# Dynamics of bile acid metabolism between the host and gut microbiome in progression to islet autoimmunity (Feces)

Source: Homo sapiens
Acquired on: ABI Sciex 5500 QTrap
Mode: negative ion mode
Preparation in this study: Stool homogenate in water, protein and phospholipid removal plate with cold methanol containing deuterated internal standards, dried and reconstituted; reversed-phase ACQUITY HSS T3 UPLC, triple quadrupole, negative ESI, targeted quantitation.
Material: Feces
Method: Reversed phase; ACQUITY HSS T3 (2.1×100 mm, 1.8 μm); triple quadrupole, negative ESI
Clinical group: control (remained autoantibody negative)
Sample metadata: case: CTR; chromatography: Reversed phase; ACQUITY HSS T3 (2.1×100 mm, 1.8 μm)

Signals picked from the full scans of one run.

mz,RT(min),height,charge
106.904,3.94,2.8e2,-
106.902,3.95,2.7e2,-
106.900,4.03,1.6e2,-
74.002,4.05,3.2e2,-
106.903,4.09,2.6e2,-
74.002,4.34,4.6e2,-
74.003,4.48,6.7e2,-
74.002,4.50,7.1e2,-
106.900,4.53,3.4e2,-
106.905,4.63,5.5e2,-
106.906,4.63,5.4e2,-
106.902,4.63,4.6e2,-
106.903,4.63,4.0e2,-
106.904,4.66,4.2e2,-
80.002,4.77,1.8e3,-
106.901,5.12,4.6e2,-
106.906,5.15,4.0e2,-
74.003,5.20,8.3e3,-
74.004,5.20,8.2e3,-
106.905,5.36,4.1e2,-
74.005,5.38,5.4e2,-
106.906,5.42,4.5e2,-
74.008,5.72,2.6e4,-
74.004,5.74,2.9e4,-
74.005,5.74,2.9e4,-
74.007,5.74,2.8e4,-
74.006,5.74,2.6e4,-
106.907,5.75,4.6e2,-
106.901,5.75,4.6e2,-
74.009,5.96,1.5e3,-
74.006,5.96,1.4e3,-
74.008,5.96,1.4e3,-
74.007,5.98,1.5e3,-
74.005,5.98,1.4e3,-
80.003,6.13,1.7e3,-
106.907,6.17,4.2e2,-
80.004,6.28,5.3e3,-
106.900,6.29,1.7e3,-
74.009,6.34,1.3e4,-
74.006,6.36,1.5e4,-
